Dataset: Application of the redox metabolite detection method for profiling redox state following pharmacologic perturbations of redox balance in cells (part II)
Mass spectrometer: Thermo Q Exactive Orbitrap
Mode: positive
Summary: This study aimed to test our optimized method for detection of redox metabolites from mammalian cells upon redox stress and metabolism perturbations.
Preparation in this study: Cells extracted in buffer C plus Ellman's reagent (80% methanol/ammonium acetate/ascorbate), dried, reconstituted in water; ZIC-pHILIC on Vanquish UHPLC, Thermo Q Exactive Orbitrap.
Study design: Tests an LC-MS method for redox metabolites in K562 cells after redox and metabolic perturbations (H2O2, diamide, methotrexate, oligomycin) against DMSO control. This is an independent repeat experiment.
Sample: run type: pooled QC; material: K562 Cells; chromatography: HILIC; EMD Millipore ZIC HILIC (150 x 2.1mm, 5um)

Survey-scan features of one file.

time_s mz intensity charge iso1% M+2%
150 125.096 3.7e4 - - -
150 107.070 3.3e4 - - -
150 132.065 3.3e4 - - -
152 125.107 5.6e4 - - -
152 162.907 4.8e4 - - -
152 403.305 4.7e4 - - -
152 197.081 4.2e4 - - -
152 304.175 3.3e4 - - -
152 748.611 3.2e4 - - -
154 154.086 5.1e4 - - -
154 220.133 4.9e4 - - -
154 156.138 4.3e4 - - -
154 612.180 4.0e4 - - -
154 198.112 3.9e4 - - -
154 361.365 3.9e4 - - -
154 256.263 3.8e4 - - -
154 306.300 3.5e4 - - -
156 284.206 6.0e4 - - -
156 185.201 5.8e4 - - -
156 482.272 5.8e4 - - -
156 456.306 5.3e4 - - -
156 242.284 5.2e4 - - -
156 358.200 5.2e4 - - -
156 128.107 5.1e4 - - -
156 515.169 4.7e4 - - -
156 87.092 4.3e4 - - -
156 117.138 4.3e4 - - -
156 186.944 4.3e4 - - -
156 200.164 4.1e4 - - -
156 253.179 3.7e4 - - -
156 155.118 3.7e4 - - -
156 126.091 3.6e4 - - -
156 710.591 3.5e4 - - -
156 416.373 3.1e4 - - -
156 708.485 3.0e4 - - -
159 89.060 8.6e4 - - -
159 196.154 8.1e4 - - -
159 289.248 6.3e4 - - -
159 465.376 4.6e4 - - -
159 161.107 3.9e4 - - -
159 213.196 3.4e4 - - -
161 355.062 1.2e5 - - -
161 168.946 5.6e4 - - -
161 112.112 4.5e4 - - -
161 214.180 3.9e4 - - -
161 384.310 3.4e4 - - -
161 411.179 3.3e4 - - -
163 238.180 6.3e4 - - -
163 400.243 6.1e4 - - -
163 171.099 5.5e4 - - -
163 162.149 4.7e4 - - -
165 130.086 1.5e5 - - -
165 561.473 6.9e4 - - -
165 212.164 5.2e4 - - -
165 425.137 4.1e4 - - -
167 131.058 1.4e5 - - -
167 175.179 8.3e4 - - -
167 368.424 8.1e4 - - -
167 117.091 7.8e4 - - -
167 478.388 6.4e4 - - -
167 150.128 5.7e4 - - -
167 102.091 5.0e4 - - -
167 463.146 4.9e4 - - -
167 141.091 4.9e4 - - -
167 250.188 4.9e4 - - -
169 74.060 1.0e5 - - -
169 249.205 9.3e4 - - -
169 434.334 6.4e4 - - -
169 383.217 6.1e4 - - -
169 200.184 5.7e4 - - -
169 738.622 5.7e4 - - -
169 125.084 5.5e4 - - -
169 260.185 5.0e4 - - -
169 446.347 4.6e4 - - -
169 113.060 4.5e4 - - -
169 236.072 4.2e4 - - -
169 287.221 4.2e4 - - -
169 213.159 3.5e4 - - -
172 480.048 7.3e4 - - -
172 184.889 4.3e4 - - -
172 117.138 4.2e4 - - -
174 82.014 8.2e4 - - -
174 261.120 7.9e4 - - -
174 283.174 6.4e4 - - -
174 570.456 4.5e4 - - -
176 100.112 1.5e5 - - -
176 179.106 1.2e5 - - -
176 438.378 1.1e5 - - -
176 159.117 1.1e5 - - -
176 180.065 1.0e5 - - -
176 284.205 1.0e5 - - -
176 240.180 9.9e4 - - -
176 174.055 9.5e4 - - -
176 333.334 9.4e4 - - -
176 289.248 8.1e4 - - -
176 252.997 7.9e4 - - -
176 394.352 7.8e4 - - -
176 212.143 7.8e4 - - -
176 449.366 7.4e4 - - -
176 332.279 7.3e4 - - -
176 242.284 7.0e4 - - -
176 168.138 6.7e4 - - -
176 272.258 6.2e4 - - -
176 124.112 5.8e4 - - -
176 204.087 5.4e4 - - -
176 149.060 4.8e4 - - -
178 160.028 1.7e5 - - -
178 171.185 1.6e5 - - -
178 79.013 1.5e5 - - -
178 78.926 1.4e5 - - -
178 193.094 1.4e5 - - -
178 383.399 1.4e5 - - -
178 182.165 1.3e5 - - -
178 177.113 1.2e5 - - -
178 134.979 1.2e5 - - -
178 155.081 1.1e5 - - -
178 324.216 1.1e5 - - -
178 212.032 1.0e5 - - -
178 374.924 9.4e4 - - -
178 285.180 8.9e4 - - -
178 414.916 8.3e4 - - -
178 588.501 7.8e4 - - -
178 358.200 7.7e4 - - -
178 74.113 7.7e4 - - -
178 186.196 7.6e4 - - -
178 226.159 7.3e4 - - -
178 342.300 6.5e4 - - -
178 168.157 6.1e4 - - -
178 709.514 5.9e4 - - -
178 492.453 5.9e4 - - -
178 352.320 4.8e4 - - -
178 403.305 4.8e4 - - -
178 360.310 4.7e4 - - -
180 79.026 1.8e5 - - -
180 82.020 1.8e5 - - -
180 79.027 1.5e5 - - -
180 147.168 1.5e5 - - -
180 488.357 1.5e5 - - -
180 120.048 1.3e5 - - -
180 459.415 1.2e5 - - -
180 203.183 1.1e5 - - -
180 208.169 1.1e5 - - -
180 492.404 1.1e5 - - -
180 149.013 1.0e5 - - -
180 190.050 1.0e5 - - -
180 416.355 8.8e4 - - -
180 205.086 8.6e4 - - -
180 103.955 8.5e4 - - -
180 162.076 8.0e4 - - -
180 101.060 7.9e4 - - -
180 296.051 7.5e4 - - -
180 336.325 7.2e4 - - -
180 207.159 7.0e4 - - -
180 220.133 6.9e4 - - -
180 139.112 6.7e4 - - -
180 155.106 6.4e4 - - -
180 140.107 5.8e4 - - -
180 142.948 4.7e4 - - -
180 250.891 4.6e4 - - -
180 472.362 4.5e4 - - -
180 520.484 3.9e4 - - -
182 144.927 1.6e5 - - -
182 360.362 1.5e5 - - -
182 560.469 1.5e5 - - -
182 372.065 1.5e5 - - -
182 476.394 1.4e5 - - -
182 172.152 1.1e5 - - -
182 286.212 8.7e4 - - -
182 350.326 7.5e4 - - -
182 465.376 7.0e4 - - -
182 166.975 6.5e4 - - -
182 128.107 6.3e4 - - -
182 228.123 5.8e4 - - -
182 684.200 5.7e4 - - -
182 399.393 5.5e4 - - -
182 169.170 5.3e4 - - -
182 546.399 4.9e4 - - -
182 214.180 4.4e4 - - -
182 468.389 4.3e4 - - -
185 234.917 1.4e5 - - -
185 89.107 1.2e5 - - -
185 417.020 1.1e5 - - -
185 432.387 9.8e4 - - -
185 169.133 7.8e4 - - -
185 263.095 7.2e4 - - -
185 238.180 7.0e4 - - -
185 186.944 6.9e4 - - -
185 168.946 6.6e4 - - -
185 116.070 5.7e4 - - -
185 123.117 5.5e4 - - -
185 252.109 5.4e4 - - -
185 200.184 5.1e4 - - -
185 252.123 5.0e4 - - -
185 287.221 4.0e4 - - -
187 183.078 1.2e5 - - -
187 172.169 1.0e5 - - -
187 304.247 8.4e4 - - -
187 151.112 8.0e4 - - -
187 814.630 7.6e4 - - -
187 154.086 7.4e4 - - -
187 174.128 6.5e4 - - -
187 169.122 6.1e4 - - -
187 352.320 5.6e4 - - -
187 118.122 5.1e4 - - -
187 102.091 5.0e4 - - -
187 434.334 5.0e4 - - -
187 784.580 4.9e4 - - -
187 195.185 4.1e4 - - -
189 399.026 1.2e5 - - -
189 364.136 9.0e4 - - -
189 212.143 8.0e4 - - -
189 82.014 6.4e4 - - -
189 139.106 4.5e4 - - -
191 342.299 5.8e4 - - -
191 212.164 5.3e4 - - -
191 156.138 5.0e4 - - -
191 514.931 4.2e4 - - -
191 207.174 3.8e4 - - -
191 332.279 3.6e4 - - -
191 201.160 3.6e4 - - -
193 482.905 5.9e4 - - -
193 365.206 4.6e4 - - -
193 206.066 3.9e4 - - -
193 424.362 3.8e4 - - -
193 142.948 3.7e4 - - -
193 141.066 3.6e4 - - -
193 180.102 3.6e4 - - -
193 177.091 3.5e4 - - -
196 505.981 1.1e5 - - -
196 504.887 8.1e4 - - -
196 86.060 5.4e4 - - -
196 183.101 5.0e4 - - -
198 125.036 9.0e4 - - -
198 708.511 7.8e4 - - -
198 149.117 6.8e4 - - -
198 126.055 5.0e4 - - -
198 234.133 4.9e4 - - -
198 502.373 4.6e4 - - -
198 164.067 3.6e4 - - -
198 233.174 3.5e4 - - -
198 178.035 3.4e4 - - -
200 158.117 6.6e4 - - -
200 172.097 5.4e4 - - -
200 463.146 5.0e4 - - -
200 710.591 3.9e4 - - -
202 161.107 4.2e4 - - -
204 358.294 7.5e4 - - -
204 289.248 6.9e4 - - -
204 738.622 6.4e4 - - -
204 736.541 6.4e4 - - -
204 268.103 4.5e4 - - -
204 357.282 4.4e4 - - -
204 432.237 3.9e4 - - -
204 125.107 3.8e4 - - -
204 489.304 3.6e4 - - -
204 735.570 3.5e4 - - -
206 123.091 1.7e5 - - -
206 474.378 1.1e5 - - -
206 147.091 1.1e5 - - -
206 120.055 7.5e4 - - -
206 160.042 6.2e4 - - -
206 561.473 5.6e4 - - -
206 74.079 5.4e4 - - -
206 123.117 5.1e4 - - -
206 137.107 4.8e4 - - -
206 718.884 4.3e4 - - -
206 124.112 4.2e4 - - -
206 478.388 4.1e4 - - -
206 290.268 4.1e4 - - -
206 720.587 3.8e4 - - -
206 201.159 3.7e4 - - -
209 494.897 1.7e5 - - -
209 377.145 1.3e5 - - -
209 684.002 8.7e4 - - -
209 488.889 8.1e4 - - -
209 117.091 6.0e4 - - -
209 534.890 5.2e4 - - -
209 400.305 4.2e4 - - -
211 375.098 1.4e5 - - -
211 127.086 1.2e5 - - -
211 309.126 1.2e5 - - -
211 139.050 1.2e5 - - -
211 121.039 1.0e5 - - -
211 257.153 9.9e4 - - -
211 468.298 6.0e4 - - -
211 142.086 5.5e4 - - -
211 718.572 4.8e4 - - -
211 709.513 3.7e4 - - -
211 294.227 3.5e4 - - -
211 314.146 3.3e4 - - -
211 708.486 3.3e4 - - -
213 445.945 1.6e5 - - -
213 445.952 1.6e5 - - -
213 599.056 1.5e5 - - -
213 513.356 1.2e5 - - -
213 685.095 7.7e4 - - -
213 473.981 7.1e4 - - -
213 517.051 6.5e4 - - -
213 712.607 5.5e4 - - -
213 551.986 5.3e4 - - -
213 272.258 5.2e4 - - -
213 688.216 4.9e4 - - -
213 91.054 4.7e4 - - -
213 287.221 4.5e4 - - -
213 250.188 4.4e4 - - -
213 132.065 4.4e4 - - -
213 618.991 4.2e4 - - -
213 136.076 4.1e4 - - -
213 709.195 3.7e4 - - -
213 124.082 3.6e4 - - -
213 340.284 3.3e4 - - -
215 467.909 1.4e5 - - -
215 137.046 1.2e5 - - -
215 922.840 1.2e5 1 54 -
215 119.089 1.0e5 - - -
215 134.060 1.0e5 - - -
215 873.920 9.2e4 - - -
215 916.831 8.6e4 - - -
215 143.106 4.6e4 - - -
215 428.951 4.5e4 - - -
215 141.091 4.3e4 - - -
215 124.076 4.3e4 - - -
215 513.929 4.0e4 - - -
215 166.107 3.9e4 - - -
215 98.984 3.7e4 - - -
217 83.060 1.5e5 - - -
217 491.947 9.4e4 - - -
217 74.060 7.9e4 - - -
217 478.000 6.8e4 - - -
217 113.071 5.2e4 - - -
217 161.107 3.8e4 - - -
219 449.968 8.6e4 - - -
219 128.107 4.3e4 - - -
219 196.126 4.1e4 - - -
219 149.060 3.8e4 - - -
221 150.112 1.5e5 - - -
221 74.098 1.5e5 - - -
221 151.061 9.2e4 - - -
221 118.122 9.1e4 - - -
221 283.103 7.5e4 - - -
221 158.137 4.0e4 - - -
224 143.081 8.0e4 - - -
224 152.128 8.0e4 - - -
224 193.143 6.5e4 - - -
224 193.170 5.5e4 - - -
224 171.099 5.5e4 - - -
224 284.205 5.4e4 - - -
224 456.306 5.1e4 - - -
224 600.059 5.1e4 - - -
224 212.164 4.8e4 - - -
224 352.320 4.6e4 - - -
224 147.168 3.8e4 - - -
224 125.096 3.8e4 - - -
224 101.060 3.7e4 - - -
224 244.117 3.7e4 - - -
224 262.143 3.3e4 - - -
224 433.254 2.8e4 - - -
226 468.903 1.5e5 - - -
226 74.099 1.4e5 - - -
226 234.185 1.1e5 - - -
226 158.096 9.5e4 - - -
226 526.430 7.5e4 - - -
226 453.931 6.8e4 - - -
226 546.400 6.0e4 - - -
226 194.140 5.9e4 - - -
226 193.158 5.2e4 - - -
226 265.179 5.1e4 - - -
226 200.183 5.0e4 - - -
226 410.186 4.8e4 - - -
226 186.196 4.6e4 - - -
226 256.263 4.6e4 - - -
226 250.188 4.6e4 - - -
226 759.570 4.4e4 - - -
226 322.294 4.2e4 - - -
226 310.310 4.2e4 - - -
226 204.087 4.1e4 - - -
226 157.097 4.0e4 - - -
226 360.310 3.6e4 - - -
226 289.273 3.4e4 - - -
228 312.227 1.5e5 - - -
228 852.886 1.2e5 - - -
228 335.084 8.0e4 - - -
228 153.091 6.0e4 - - -
228 482.272 4.9e4 - - -
228 177.148 4.5e4 - - -
228 158.173 3.9e4 - - -
228 158.081 3.7e4 - - -
228 126.055 3.6e4 - - -
230 261.242 5.0e4 - - -
230 123.117 4.7e4 - - -
230 614.481 4.3e4 - - -
230 736.540 4.0e4 - - -
232 418.937 1.3e5 - - -
232 620.435 1.2e5 - - -
232 74.098 1.2e5 - - -
232 496.938 1.0e5 - - -
232 874.898 7.9e4 - - -
232 268.103 6.9e4 - - -
232 91.054 5.0e4 - - -
232 126.091 4.4e4 - - -
